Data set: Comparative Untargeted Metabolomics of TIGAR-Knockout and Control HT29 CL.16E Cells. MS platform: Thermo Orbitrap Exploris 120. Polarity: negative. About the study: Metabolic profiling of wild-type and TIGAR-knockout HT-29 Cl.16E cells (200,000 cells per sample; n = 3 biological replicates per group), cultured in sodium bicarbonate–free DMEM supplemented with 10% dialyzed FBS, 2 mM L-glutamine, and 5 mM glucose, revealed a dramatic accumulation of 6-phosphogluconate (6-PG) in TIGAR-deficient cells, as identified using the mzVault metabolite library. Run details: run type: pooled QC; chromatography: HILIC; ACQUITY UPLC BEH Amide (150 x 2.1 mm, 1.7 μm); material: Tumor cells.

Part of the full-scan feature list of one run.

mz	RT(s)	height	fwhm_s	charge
119.0170	5	2.5e6	3	-
158.9118	7	1.5e6	7	-
119.0170	8	2.6e6	1	-
183.9675	8	8.6e5	4	1
119.0170	9	2.6e6	4	-
116.9286	13	2.3e6	20	-
158.9118	14	1.4e6	3	-
158.9118	15	1.4e6	5	-
119.0170	17	2.6e6	3	-
158.9118	20	1.4e6	2	-
119.0170	20	2.5e6	1	-
154.9474	23	7.1e5	14	-
119.0170	24	2.4e6	3	-
119.0170	25	2.3e6	1	-
119.0170	26	2.5e6	1	-
183.9675	26	9.4e5	11	1
158.9118	27	1.5e6	14	-
160.9114	27	1.5e6	29	-
76.9700	29	3.4e6	6	-
165.0193	30	1.3e6	1	-
85.0295	30	6.1e5	6	-
112.9611	31	1.1e6	2	-
165.0193	31	1.3e6	1	-
287.1429	33	4.9e5	2	2
273.1272	33	5.3e6	2	2
547.2617	33	9.4e5	2	1
259.1115	33	5.5e5	2	2
76.9700	33	3.4e6	2	-
119.0170	33	2.4e6	7	-
165.0193	33	1.3e6	4	-
160.9114	34	1.4e6	4	-
488.0040	34	1.1e6	2	1
243.4984	34	7.3e5	2	2
116.9286	34	2.2e6	5	-
433.1402	34	4.6e6	2	1
666.0597	34	3.8e6	2	1
255.0878	34	8.1e5	2	2
249.0779	34	6.7e5	2	-
76.9700	35	3.4e6	5	-
692.1227	35	4.8e5	1	1
202.0787	35	2.5e6	1	-
231.9921	35	5.3e5	2	-
226.9946	35	5.0e5	2	-
98.9491	35	4.1e6	2	-
317.1395	35	1.8e6	2	1
557.2649	35	1.7e6	2	1
87.0034	35	1.5e6	2	-
349.2412	35	1.3e6	2	1
433.2145	35	9.4e5	2	1
947.5720	36	5.3e6	2	1
421.2261	36	4.1e6	2	1
661.4390	36	3.8e6	2	1
105.9894	36	3.2e6	2	-
490.2806	36	3.0e6	2	-
739.4377	36	2.7e6	2	1
190.8847	36	1.9e6	2	-
351.2204	36	1.7e6	2	-
534.2626	36	1.4e6	2	-
100.9461	36	1.4e6	2	-
184.9843	36	1.3e6	2	-
478.1997	36	1.0e6	3	-
535.2828	36	9.8e5	2	-
463.2884	36	9.5e5	2	-
347.2255	36	8.8e5	2	-
462.2049	36	8.7e5	2	-
365.2362	36	8.6e5	2	-
96.9590	36	8.3e5	2	-
234.9837	36	7.6e5	2	-
458.2582	36	7.0e5	1	-
939.5938	36	6.9e5	2	-
188.9863	36	6.8e5	3	-
118.3215	36	6.3e5	2	-
767.4689	36	6.2e5	1	-
335.2263	36	6.0e5	1	-
217.9765	36	5.9e5	2	-
187.0070	36	4.7e6	2	-
381.2311	36	3.9e6	2	1
397.2261	36	3.1e6	3	1
266.1475	36	2.7e6	2	-
531.3030	36	2.6e6	2	-
307.1949	36	2.5e6	2	1
665.3552	36	2.1e6	3	1
425.2574	36	1.8e6	2	-
731.4595	36	1.6e6	2	-
395.2467	36	1.5e6	2	-
559.3345	36	1.4e6	1	-
367.2306	36	1.3e6	2	-
197.0204	36	1.3e6	2	-
305.1405	36	1.3e6	2	-
332.1740	36	1.2e6	5	-
573.2081	36	1.2e6	1	-
381.2463	36	1.1e6	3	-
485.2813	36	1.0e6	1	-
469.2836	36	1.0e6	2	-
367.2154	36	9.8e5	2	-
813.4901	36	9.1e5	2	1
430.0598	36	8.7e5	1	-
553.2847	36	8.3e5	2	-
627.3365	36	8.0e5	1	-
430.0235	36	7.1e5	2	-
323.1900	36	7.0e5	2	-
457.2503	36	7.0e5	2	-
439.2731	36	6.8e5	1	-
753.4410	36	6.8e5	1	-
230.9969	36	5.8e5	2	-
333.1719	36	5.5e5	4	-
245.0124	36	4.9e5	2	-
353.2148	36	3.3e6	2	1
172.9914	36	2.7e6	2	-
799.4743	36	2.2e6	2	1
481.2990	36	2.1e6	3	-
785.4588	36	2.1e6	1	1
591.3393	36	1.8e6	2	-
96.9601	36	1.7e6	2	-
279.1637	36	1.6e6	2	-
441.2526	36	1.4e6	2	-
605.3549	36	1.3e6	2	-
294.0654	36	1.3e6	2	-
665.3916	36	1.3e6	2	-
162.9824	36	1.2e6	2	-
577.3240	36	1.1e6	1	-
439.1888	36	1.0e6	2	-
651.3396	36	9.2e5	3	-
349.2049	36	9.1e5	2	-
209.0853	36	7.5e5	2	-
139.9381	36	6.9e5	28	-
79.9565	36	6.2e5	3	-
183.0047	36	4.0e6	2	-
203.0866	36	3.3e6	2	-
651.3755	36	2.9e6	2	1
118.9926	36	2.3e6	2	-
385.0381	36	1.8e6	2	-
182.0095	36	1.5e6	2	-
277.1446	36	1.3e6	2	-
459.2305	36	1.3e6	2	-
237.1167	36	1.2e6	2	-
613.3211	36	1.0e6	2	-
666.3950	36	9.8e5	2	-
659.3420	36	8.3e5	2	-
79.9573	36	7.7e5	5	-
431.2260	36	7.2e5	2	-
81.2964	36	6.7e5	2	-
771.4428	36	6.7e5	1	-
576.2962	36	5.4e5	2	-
279.1272	36	5.3e5	2	-
606.5491	36	4.9e5	2	-
138.0197	36	4.8e5	3	-
226.8303	37	3.2e6	4	-
637.3600	37	3.2e6	2	1
475.2616	37	2.5e6	2	1
249.1496	37	2.0e6	2	-
623.3444	37	2.0e6	2	1
188.9054	37	1.9e6	2	-
403.1944	37	1.3e6	2	-
673.3577	37	7.7e5	2	-
226.0180	37	6.0e5	3	-
77.7925	37	5.4e5	2	-
423.2781	37	5.4e5	2	-
309.1531	37	3.3e6	2	-
323.1688	37	3.2e6	2	1
283.1106	37	3.0e6	2	-
283.1373	37	2.6e6	2	-
337.1843	37	2.2e6	2	1
269.1217	37	1.6e6	3	-
236.0962	37	8.7e5	2	-
365.1387	37	8.7e5	3	-
609.3288	37	8.2e5	1	-
369.0432	37	7.8e5	2	-
379.1919	37	6.8e5	2	-
361.1320	37	6.2e5	1	-
332.6758	37	5.6e5	5	-
221.0059	37	5.5e6	3	2
119.9761	37	5.1e6	1	-
295.1373	37	2.2e6	2	-
461.0293	37	2.0e6	3	1
112.9611	37	1.6e6	6	-
213.9638	37	1.3e6	2	-
251.0959	37	1.0e6	2	-
385.0746	37	9.4e5	2	-
197.0276	37	7.9e5	2	-
213.0153	37	7.9e5	1	-
409.1660	37	6.4e5	3	-
482.3026	37	6.3e5	2	-
277.0176	37	5.7e5	1	-
275.1687	37	2.6e6	2	1
249.0779	37	2.1e6	3	-
351.1605	37	1.3e6	3	-
365.1762	37	1.3e6	3	-
303.2000	37	1.1e6	2	-
262.0957	37	6.8e5	2	-
321.1742	37	5.4e5	2	-
213.0121	37	5.3e5	3	-
255.0878	38	2.6e6	3	2
653.3014	38	1.5e6	3	1
118.9042	38	8.0e5	2	-
116.9071	38	7.8e5	1	-
269.1036	38	4.9e5	2	-
380.7134	38	3.4e6	3	-
181.0506	38	1.8e6	2	-
226.0292	38	7.9e5	1	-
228.0449	38	7.4e5	2	-
327.1637	38	4.7e5	3	-
84.9512	38	3.5e6	2	-
242.0129	38	2.0e6	3	-
249.5796	38	6.3e5	2	-
234.0644	38	5.5e5	4	-
85.0295	38	5.1e5	2	-
865.5022	38	4.0e6	2	1
241.0722	38	3.2e6	3	2
483.1515	38	1.3e6	4	1
519.1492	38	8.9e5	4	1
511.1829	38	8.0e5	3	1
341.1786	38	5.5e5	5	-
277.1842	38	4.7e5	2	-
207.0121	39	5.2e6	3	1
225.0452	39	2.1e6	2	1
273.1344	39	1.0e6	4	1
240.0561	39	9.6e5	2	-
249.1531	39	4.7e5	2	-
390.2678	39	9.1e5	2	-
819.5182	39	6.0e6	3	1
367.0640	39	6.6e5	3	-
388.2521	39	6.1e5	2	1
396.1458	39	5.3e5	3	-
243.4984	40	3.6e6	3	2
791.4868	40	2.3e6	3	1
793.5034	40	1.0e6	3	1
240.0323	40	5.1e5	2	-
196.0251	40	4.7e5	2	-
182.0458	40	9.0e5	1	-
188.0387	40	3.2e6	3	1
80.9652	41	3.1e6	5	-
745.5026	41	1.7e6	3	1
227.9972	41	1.7e6	4	1
773.5339	41	1.4e6	3	1
238.9592	41	5.1e5	4	-
146.9660	41	3.1e6	2	-
137.0244	41	8.2e5	3	-
717.4713	41	5.9e5	2	1
110.9758	41	5.6e5	5	-
456.0368	41	5.2e5	2	1
425.1229	41	5.2e5	6	-
204.9812	41	4.7e6	4	1
339.0650	41	4.6e6	3	1
182.0459	41	4.1e6	2	1
161.9136	41	1.1e6	3	-
138.0561	41	7.2e5	2	-
264.1089	41	7.0e5	3	1
174.0230	41	6.1e5	3	-
182.0207	41	5.9e5	2	1
171.0121	41	5.9e5	3	-
476.2781	41	4.7e5	2	1
325.1576	42	7.8e5	2	1
146.9660	42	3.3e6	3	-
228.0262	42	1.2e6	4	-
369.0559	42	7.5e5	2	-
354.1082	43	8.8e5	2	1
133.9918	43	1.6e6	3	-
299.1419	43	4.9e5	2	1
351.0327	43	4.8e5	2	1
269.1391	43	3.7e6	2	1
373.1360	43	4.8e5	6	-
125.0164	44	2.0e6	3	1
197.0011	44	1.1e6	3	1
557.3003	44	6.7e5	2	1
291.1602	44	7.0e5	2	-
313.2386	44	4.7e5	2	1
248.0484	45	5.4e5	2	-
449.0528	45	4.9e5	2	1
135.0122	45	3.4e6	2	1
277.1446	45	1.1e6	2	1
271.2279	45	9.4e5	2	1
199.0612	45	2.5e6	2	1
79.9573	45	7.8e5	2	-
181.0506	46	2.3e6	1	1
119.0170	46	1.7e6	6	1
76.9700	46	2.6e6	3	-
119.9761	46	9.8e5	12	-
140.9863	46	8.4e5	3	-
276.0297	46	7.3e5	2	-
133.9918	46	6.8e5	2	-
747.5184	46	2.9e6	2	1
116.9286	46	2.0e6	7	-
719.4870	46	9.7e5	2	1
745.5027	46	9.1e5	2	1
121.0295	46	8.8e5	8	-
717.4709	46	5.2e5	2	1
206.0516	47	9.7e5	5	-
482.2944	47	6.1e5	2	-
268.0439	47	2.0e6	4	-
95.9802	47	6.7e5	5	-
115.0037	47	2.1e6	2	-
71.0138	47	1.9e6	2	-
178.8441	47	1.7e6	2	-
164.9550	47	6.1e5	34	-
258.0229	47	4.7e5	3	-
375.0338	47	8.5e5	2	-
284.9744	48	2.5e6	3	-
221.0059	48	1.4e6	8	-
300.9483	48	6.8e5	3	-
405.0953	48	4.2e6	4	1
286.9724	48	2.9e6	3	1
142.9173	48	2.3e6	3	-
221.0222	48	2.0e6	6	1
140.9193	48	2.0e6	3	-
182.8251	48	1.3e6	3	-
595.1773	48	1.1e6	2	1
411.1033	48	7.6e5	4	1
155.0714	48	6.6e5	8	-
302.9464	48	6.5e5	3	-
344.1346	48	4.8e5	2	-
202.0788	48	6.1e6	4	1
71.0138	48	3.3e6	5	-
203.0866	48	2.0e6	3	-
180.8421	48	1.8e6	5	-
115.0400	48	1.4e6	1	-
139.9381	48	9.0e5	2	-
311.1500	48	8.2e5	2	-
180.8270	48	7.3e5	3	-
611.1511	48	7.2e5	3	-
403.0489	48	6.5e5	5	-
99.0088	49	1.0e6	3	-
206.0207	49	6.0e5	9	-
114.9582	49	4.9e5	11	-
356.2623	49	3.8e6	3	1
353.0483	50	4.7e6	3	1
354.2466	50	3.5e6	2	1
115.0401	50	2.5e6	2	-
388.1549	50	1.6e6	2	1
162.9579	50	1.6e6	34	-
556.2683	50	1.0e6	2	-
535.2884	50	4.8e5	2	-
181.0507	50	2.2e6	3	1
342.2466	50	1.5e6	2	1
151.0071	50	8.0e5	2	-
580.2682	50	6.3e5	2	1
76.9700	50	3.1e6	4	-
116.9286	50	1.6e6	1	-
534.2847	50	1.4e6	2	-
554.2525	50	9.0e5	2	1
210.9996	50	8.7e5	9	-
160.9115	50	7.7e5	11	-
248.1140	50	5.3e5	2	-
447.1340	51	1.6e6	2	1
301.0155	51	8.5e5	2	-
506.2524	51	5.4e5	2	1
350.2130	51	4.7e5	2	-
251.1418	51	1.6e6	2	1
472.2186	51	3.0e6	2	1
196.0171	51	1.2e6	2	1
314.2161	51	6.2e5	2	1
271.2279	51	5.8e5	1	-
211.0361	52	3.0e6	6	1
299.1418	52	2.1e6	2	1
181.0507	52	1.5e6	10	-
420.0155	52	7.2e5	3	1
198.5134	52	5.7e5	3	-
388.1549	52	4.3e6	3	1
327.2331	52	1.3e6	2	-
94.9654	52	9.8e5	9	-
524.2418	52	5.0e5	5	-
119.0170	53	2.0e6	4	-
236.1054	53	1.8e6	2	1
187.0612	53	5.6e5	5	-
116.9286	53	1.9e6	3	-
165.0193	53	1.3e6	9	-
221.1547	53	1.2e6	2	1
433.3320	53	9.6e5	2	1
129.0194	53	8.2e5	6	-
373.1015	53	5.7e5	2	1
538.4112	53	9.9e5	2	1
121.0295	54	8.7e5	4	-
303.2330	54	8.8e5	2	1
409.3108	55	8.4e5	2	1
311.2956	55	6.9e5	2	1
71.0138	55	1.3e6	2	-
137.9406	56	4.1e6	11	-
213.0517	56	2.6e6	6	-
917.1949	56	1.3e6	2	1
981.2071	56	6.5e5	2	1
869.1781	56	5.9e5	2	1
385.2525	56	5.1e5	2	-
139.0765	56	4.0e6	4	-
789.1701	56	3.7e6	2	1
91.0220	56	3.5e6	1	1
853.1823	56	2.5e6	2	1
149.0095	56	2.4e6	1	-
119.0170	56	1.9e6	4	-
741.1525	56	1.1e6	2	1
805.1650	56	7.5e5	2	1
725.1577	56	4.4e6	2	1
166.0404	56	7.5e5	2	-
641.3655	56	5.3e5	2	1
239.0597	57	5.4e6	2	1
71.0138	57	1.9e6	1	-
297.0472	57	1.5e6	3	-
224.0279	57	1.4e6	3	-
677.1400	57	1.3e6	2	1
593.1225	57	6.8e5	1	1
250.1449	57	6.6e5	3	-
